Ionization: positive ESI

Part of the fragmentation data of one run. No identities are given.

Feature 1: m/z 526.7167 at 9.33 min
picco 123.0403: 6,
picco 162.9066: 4,
picco 187.9510: 4,
picco 190.9018: 100,
picco 191.9156: 16,
picco 192.9108: 5,
picco 201.0353: 4,
picco 208.9123: 22,
picco 272.2573: 7,
picco 330.7953: 6,
picco 353.9556: 4,
picco 357.0302: 6,
picco 362.9876: 6,
picco 377.0399: 4,
picco 380.3442: 4,
picco 385.1504: 7,
picco 410.7601: 4,
picco 410.8025: 4,
picco 425.2216: 6,
picco 425.7434: 7,
picco 441.1393: 4,
picco 491.0074: 4,
picco 493.1918: 4,
picco 497.8123: 4,
picco 524.1438: 4

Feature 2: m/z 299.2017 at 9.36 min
picco 129.9846: 100,
picco 138.1068: 43,
picco 184.8887: 32,
picco 187.0757: 40,
picco 210.0317: 40,
picco 253.1812: 63,
picco 268.1449: 53,
picco 283.1835: 32,
picco 297.1691: 43,
picco 297.2633: 48

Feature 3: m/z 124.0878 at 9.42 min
picco 83.0589: 3,
picco 84.0513: 1,
picco 116.9737: 1,
picco 124.0875: 100

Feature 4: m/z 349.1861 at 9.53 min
picco 127.0747: 3,
picco 181.0461: 4,
picco 186.8883: 3,
picco 193.0783: 4,
picco 329.0401: 4,
picco 347.1535: 12,
picco 347.1841: 13,
picco 347.2582: 4,
picco 349.1864: 100

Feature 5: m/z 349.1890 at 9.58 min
picco 158.9721: 3,
picco 183.0949: 3,
picco 205.1967: 3,
picco 284.0469: 3,
picco 291.1224: 3,
picco 331.2086: 4,
picco 346.9711: 3,
picco 349.1857: 100

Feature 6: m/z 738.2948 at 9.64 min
picco 140.9051: 11,
picco 155.0713: 7,
picco 181.0823: 9,
picco 188.9082: 9,
picco 244.0388: 7,
picco 261.1249: 10,
picco 299.0703: 7,
picco 319.0203: 7,
picco 345.1226: 6,
picco 351.0750: 9,
picco 352.7946: 6,
picco 383.2118: 7,
picco 400.0001: 7,
picco 436.0755: 8,
picco 446.9999: 7,
picco 457.2596: 18,
picco 563.2177: 6,
picco 567.9000: 7,
picco 569.3116: 6,
picco 569.3795: 100,
picco 569.4327: 17,
picco 570.2490: 11,
picco 570.3860: 29,
picco 588.3592: 6,
picco 611.2916: 7,
picco 645.0228: 7,
picco 645.3042: 8,
picco 652.3524: 6

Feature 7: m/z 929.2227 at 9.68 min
picco 147.0061: 6,
picco 167.0585: 9,
picco 217.1038: 9,
picco 268.1425: 7,
picco 271.0888: 6,
picco 286.0135: 8,
picco 343.9862: 7,
picco 355.0647: 19,
picco 356.0687: 20,
picco 358.0705: 7,
picco 359.0600: 7,
picco 371.1029: 12,
picco 430.8367: 7,
picco 436.9878: 7,
picco 447.1160: 11,
picco 456.9428: 9,
picco 558.8568: 9,
picco 620.9913: 7,
picco 652.1473: 8,
picco 654.1443: 8,
picco 798.0326: 7,
picco 887.0257: 8,
picco 901.5939: 9,
picco 918.2094: 8,
picco 925.5343: 8,
picco 926.4189: 7,
picco 927.4779: 7,
picco 929.2264: 100

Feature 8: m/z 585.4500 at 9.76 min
picco 80.9475: 10,
picco 82.9429: 8,
picco 133.1053: 4,
picco 133.9750: 7,
picco 138.0625: 7,
picco 165.0999: 9,
picco 190.9026: 8,
picco 248.8472: 5,
picco 250.9007: 4,
picco 261.1265: 4,
picco 271.9787: 4,
picco 273.0803: 5,
picco 284.9406: 5,
picco 328.0382: 6,
picco 328.0999: 5,
picco 363.1788: 5,
picco 381.0942: 5,
picco 403.1217: 5,
picco 417.9881: 5,
picco 432.9225: 5,
picco 461.0017: 5,
picco 474.3513: 5,
picco 521.0350: 5,
picco 529.3869: 11,
picco 544.9382: 4,
picco 550.0488: 5,
picco 581.6846: 5,
picco 585.4464: 100

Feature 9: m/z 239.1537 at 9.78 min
picco 80.9454: 12,
picco 82.9289: 9,
picco 89.0585: 77,
picco 90.9760: 27,
picco 99.0440: 11,
picco 100.0700: 7,
picco 107.0745: 13,
picco 108.9773: 10,
picco 120.9880: 11,
picco 123.0384: 10,
picco 125.0206: 8,
picco 133.0867: 100,
picco 135.0827: 7,
picco 151.0988: 26,
picco 152.0984: 9,
picco 153.1173: 8,
picco 156.9295: 7,
picco 166.1012: 7,
picco 177.1083: 24,
picco 180.1173: 10,
picco 192.1105: 8,
picco 195.0551: 8,
picco 195.1212: 8,
picco 200.1036: 9,
picco 218.0129: 7,
picco 220.1364: 9,
picco 237.1169: 8,
picco 239.1544: 73

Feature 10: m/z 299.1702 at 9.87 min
picco 115.9600: 40,
picco 153.0591: 48,
picco 253.9571: 100,
picco 297.1366: 32

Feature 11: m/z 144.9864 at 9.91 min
picco 113.0133: 6,
picco 116.9596: 4,
picco 121.9657: 100,
picco 123.9690: 8,
picco 131.9609: 17,
picco 133.9574: 3,
picco 133.9810: 3

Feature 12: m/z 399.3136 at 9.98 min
picco 82.9460: 8,
picco 92.9444: 7,
picco 115.9731: 15,
picco 117.9605: 16,
picco 132.9853: 7,
picco 133.9748: 13,
picco 148.9493: 9,
picco 149.9857: 6,
picco 150.9948: 8,
picco 156.9921: 7,
picco 189.0054: 7,
picco 228.8735: 8,
picco 230.9717: 7,
picco 232.8661: 6,
picco 247.9310: 7,
picco 251.1234: 7,
picco 264.9680: 9,
picco 267.1355: 8,
picco 289.9516: 7,
picco 290.9900: 7,
picco 352.6671: 7,
picco 357.1892: 9,
picco 368.0057: 7,
picco 388.0094: 7,
picco 390.2082: 7,
picco 397.2861: 8,
picco 397.3099: 7,
picco 399.3089: 100
